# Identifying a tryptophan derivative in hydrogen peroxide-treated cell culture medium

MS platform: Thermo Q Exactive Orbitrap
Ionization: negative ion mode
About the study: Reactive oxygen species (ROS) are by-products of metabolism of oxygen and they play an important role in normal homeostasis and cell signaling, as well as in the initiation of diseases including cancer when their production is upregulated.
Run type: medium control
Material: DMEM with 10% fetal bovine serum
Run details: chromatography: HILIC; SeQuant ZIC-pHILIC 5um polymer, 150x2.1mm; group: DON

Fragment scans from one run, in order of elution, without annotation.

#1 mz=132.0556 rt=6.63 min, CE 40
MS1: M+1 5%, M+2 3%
strong (>30%): 67.0290 86.8824 91.0288 101.9700 132.0551

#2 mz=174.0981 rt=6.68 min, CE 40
strong (>30%): 156.0747 174.0985
medium (5-30%): 75.0117 83.1087 157.1270

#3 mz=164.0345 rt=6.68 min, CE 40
strong (>30%): 147.0441
medium (5-30%): 72.0079 120.0446
weak (<5%): 54.0238 82.9191

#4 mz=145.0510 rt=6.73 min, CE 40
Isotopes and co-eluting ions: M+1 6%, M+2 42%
strong (>30%): 61.5413 61.7825 95.0237 95.5035 118.0402 137.2424

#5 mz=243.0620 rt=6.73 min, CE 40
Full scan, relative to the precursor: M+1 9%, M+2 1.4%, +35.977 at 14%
strong (>30%): 60.9500 80.8702 139.8474 157.1309

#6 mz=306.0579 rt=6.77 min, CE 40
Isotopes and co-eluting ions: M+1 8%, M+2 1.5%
strong (>30%): 217.1945
medium (5-30%): 130.8610 133.8869 226.2691 279.3349

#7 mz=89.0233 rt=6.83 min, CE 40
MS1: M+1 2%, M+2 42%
strong (>30%): 56.5681 71.5913 78.7262 80.4467 89.0231
medium (5-30%): 53.8567 71.9320

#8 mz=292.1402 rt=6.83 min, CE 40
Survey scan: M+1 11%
strong (>30%): 217.4148 217.4419
medium (5-30%): 56.5496 72.3593 81.1275 88.3880 100.5649 122.5639 216.7461 226.2693

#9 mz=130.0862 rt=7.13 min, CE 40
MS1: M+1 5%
strong (>30%): 130.0864
medium (5-30%): 56.5658 100.3199

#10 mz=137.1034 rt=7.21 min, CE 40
strong (>30%): 137.1036
medium (5-30%): 64.9069 69.8348 91.8565 100.5621 130.3083

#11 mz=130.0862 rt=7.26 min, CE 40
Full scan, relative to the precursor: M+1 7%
strong (>30%): 59.7862 72.1551 104.8890 105.0662

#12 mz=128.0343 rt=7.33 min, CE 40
strong (>30%): 128.0340
medium (5-30%): 53.7871 59.3337 83.7441 93.3380 104.9771

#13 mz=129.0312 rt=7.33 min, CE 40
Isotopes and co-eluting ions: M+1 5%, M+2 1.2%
strong (>30%): 129.0312
weak (<5%): 72.4545 72.8028 78.2970 86.6910 100.5657

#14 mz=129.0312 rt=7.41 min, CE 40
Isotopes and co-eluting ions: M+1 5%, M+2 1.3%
strong (>30%): 72.5602 88.3867

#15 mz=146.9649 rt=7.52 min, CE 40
strong (>30%): 61.9871
medium (5-30%): 53.4388 57.6537 72.5250 117.5197 119.3455 134.8686

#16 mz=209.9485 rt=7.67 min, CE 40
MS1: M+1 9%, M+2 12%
strong (>30%): 61.9871 209.9485
medium (5-30%): 53.6782 82.1602 100.5642 154.5364

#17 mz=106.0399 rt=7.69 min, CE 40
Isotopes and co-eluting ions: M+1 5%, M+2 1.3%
strong (>30%): 106.0399
medium (5-30%): 64.0180 65.0132

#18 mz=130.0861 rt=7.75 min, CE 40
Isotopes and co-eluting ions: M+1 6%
strong (>30%): 76.4483 78.0409 84.8128

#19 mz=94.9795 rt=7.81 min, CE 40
strong (>30%): 76.9689 94.9794
weak (<5%): 69.8369 71.0155

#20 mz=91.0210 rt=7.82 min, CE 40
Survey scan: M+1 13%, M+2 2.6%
strong (>30%): 59.9661 74.9896
medium (5-30%): 91.0213

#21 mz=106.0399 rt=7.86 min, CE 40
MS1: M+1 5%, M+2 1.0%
strong (>30%): 65.0133
medium (5-30%): 56.5683 79.5779 81.3417 86.0358 88.3913 96.1893

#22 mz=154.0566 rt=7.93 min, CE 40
strong (>30%): 51.0341 55.0388 74.9225 95.0642 154.0575

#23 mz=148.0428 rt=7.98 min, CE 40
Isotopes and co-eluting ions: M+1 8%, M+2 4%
strong (>30%): 66.5817 75.4916 77.6165 115.4457

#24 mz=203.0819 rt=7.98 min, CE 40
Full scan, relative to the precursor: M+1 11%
strong (>30%): 74.0233 116.0493 203.0816
medium (5-30%): 159.0910

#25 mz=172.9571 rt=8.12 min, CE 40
strong (>30%): 154.9465
medium (5-30%): 76.9690 97.2700 111.3902 172.9571
weak (<5%): 123.2363

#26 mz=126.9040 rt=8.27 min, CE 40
strong (>30%): 126.9039
weak (<5%): 61.5096 68.5589 85.4215 88.2028 91.9947 105.4626 116.5909 120.3301

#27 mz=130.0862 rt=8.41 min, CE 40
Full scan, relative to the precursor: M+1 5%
strong (>30%): 80.1568 130.0859

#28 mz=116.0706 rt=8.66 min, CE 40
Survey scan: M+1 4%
strong (>30%): 116.0707
medium (5-30%): 73.8983 88.0269 101.9632

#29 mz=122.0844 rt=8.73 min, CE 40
strong (>30%): 122.0840
medium (5-30%): 63.0399 70.3462 81.7763 102.5586

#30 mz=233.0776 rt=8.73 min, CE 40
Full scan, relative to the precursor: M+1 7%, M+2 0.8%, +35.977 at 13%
strong (>30%): 218.7616
medium (5-30%): 62.6775 126.7214 203.1815 226.2670

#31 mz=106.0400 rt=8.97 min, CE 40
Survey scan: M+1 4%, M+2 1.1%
strong (>30%): 106.0398
medium (5-30%): 54.0344 57.9366 59.0824 65.0132 85.1068 90.0779

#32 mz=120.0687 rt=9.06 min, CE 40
strong (>30%): 120.0688
medium (5-30%): 105.8729

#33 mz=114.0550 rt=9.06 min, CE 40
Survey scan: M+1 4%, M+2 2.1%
strong (>30%): 114.0551
medium (5-30%): 55.3317 55.4459 56.7138 58.2932 69.8343 78.2624 84.0177 88.3819 89.9917

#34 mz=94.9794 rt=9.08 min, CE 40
strong (>30%): 76.9688 94.9795
weak (<5%): 66.9694

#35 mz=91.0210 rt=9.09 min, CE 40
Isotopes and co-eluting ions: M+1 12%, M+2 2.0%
strong (>30%): 59.9660 74.9894
medium (5-30%): 62.1389 64.2297 65.3112 68.5681 70.8559 78.2940 88.3416 91.0207

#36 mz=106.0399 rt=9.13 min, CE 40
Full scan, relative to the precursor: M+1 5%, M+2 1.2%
strong (>30%): 65.0133
medium (5-30%): 51.2727

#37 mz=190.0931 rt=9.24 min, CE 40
strong (>30%): 127.0759 172.0697 190.0933
medium (5-30%): 75.0117 99.0534 127.8257 187.0042

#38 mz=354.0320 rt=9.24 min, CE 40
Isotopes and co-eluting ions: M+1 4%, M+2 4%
strong (>30%): 216.5137
medium (5-30%): 65.7585 75.0809 93.8740 106.7977

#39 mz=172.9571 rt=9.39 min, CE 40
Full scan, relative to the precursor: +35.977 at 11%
strong (>30%): 154.9465
medium (5-30%): 62.6781 107.7967 141.5417 157.1329 172.9571

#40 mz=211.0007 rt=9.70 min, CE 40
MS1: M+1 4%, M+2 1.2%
strong (>30%): 78.9580 211.0005
medium (5-30%): 53.7201 54.8201 56.4065 62.6570 63.1700 126.7396 131.9156

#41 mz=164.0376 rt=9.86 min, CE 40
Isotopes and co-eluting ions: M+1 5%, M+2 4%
strong (>30%): 63.9613 76.9692 79.9565 100.0393 164.0373

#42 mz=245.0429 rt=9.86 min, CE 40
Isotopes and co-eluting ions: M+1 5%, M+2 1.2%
strong (>30%): 218.4521
medium (5-30%): 84.2926 93.8145 150.1415 165.9049

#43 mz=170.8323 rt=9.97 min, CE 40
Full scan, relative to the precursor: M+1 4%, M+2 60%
strong (>30%): 170.8321
medium (5-30%): 51.3081 62.8039

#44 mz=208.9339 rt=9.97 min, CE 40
strong (>30%): 50.9011 55.9841 56.0292 187.0090

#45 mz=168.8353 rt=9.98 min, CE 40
strong (>30%): 168.8355
medium (5-30%): 73.0900 83.4978 88.3863 119.1749

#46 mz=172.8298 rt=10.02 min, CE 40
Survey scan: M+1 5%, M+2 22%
strong (>30%): 172.8299
medium (5-30%): 94.6024 98.6005 106.0636 115.4473 123.4951

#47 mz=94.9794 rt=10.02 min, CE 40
strong (>30%): 51.5890 78.9658

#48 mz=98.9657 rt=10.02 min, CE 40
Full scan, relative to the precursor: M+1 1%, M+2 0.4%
strong (>30%): 58.4643 82.8328 89.0924

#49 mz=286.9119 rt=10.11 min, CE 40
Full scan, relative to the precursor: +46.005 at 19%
strong (>30%): 217.5561
medium (5-30%): 62.6984 65.2702 78.2950 80.4471 100.5625 195.1174

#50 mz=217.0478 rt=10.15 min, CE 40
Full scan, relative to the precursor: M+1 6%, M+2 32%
strong (>30%): 107.1172 141.0842 156.9773 157.1359 186.9946

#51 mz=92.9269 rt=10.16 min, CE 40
strong (>30%): 56.8802 65.1869 71.8499 78.2948 88.3898 91.1588 92.9266

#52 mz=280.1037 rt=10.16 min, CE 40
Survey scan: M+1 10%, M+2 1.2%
strong (>30%): 216.8514
medium (5-30%): 75.3461 117.5485 129.8671

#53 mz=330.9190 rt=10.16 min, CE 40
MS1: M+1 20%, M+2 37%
strong (>30%): 216.8369
medium (5-30%): 57.0153 133.8913 226.2694 229.0828

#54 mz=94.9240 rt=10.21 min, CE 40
strong (>30%): 76.9688
medium (5-30%): 56.5679

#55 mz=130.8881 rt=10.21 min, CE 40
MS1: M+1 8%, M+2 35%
strong (>30%): 130.8882
medium (5-30%): 54.1720 69.8360

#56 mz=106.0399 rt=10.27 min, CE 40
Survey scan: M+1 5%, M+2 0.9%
strong (>30%): 88.3896 106.0400
medium (5-30%): 55.1993 55.5364 70.6505 100.6118 103.4784

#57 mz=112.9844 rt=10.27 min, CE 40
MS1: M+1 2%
strong (>30%): 68.9945
medium (5-30%): 56.5672 59.1366 65.6525 77.2802 83.8842 100.5655

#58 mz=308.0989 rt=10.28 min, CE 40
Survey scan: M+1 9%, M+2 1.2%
strong (>30%): 217.1970
medium (5-30%): 95.1333 165.9106 226.2765

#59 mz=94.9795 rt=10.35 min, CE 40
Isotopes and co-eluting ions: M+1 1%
strong (>30%): 76.9689 94.9795
weak (<5%): 51.3069 51.3093

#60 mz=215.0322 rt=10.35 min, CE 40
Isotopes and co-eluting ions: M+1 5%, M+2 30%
strong (>30%): 65.8921 71.0999 79.0057 81.0021 85.8941 132.9838 133.8896 134.9042 161.8694 199.7645
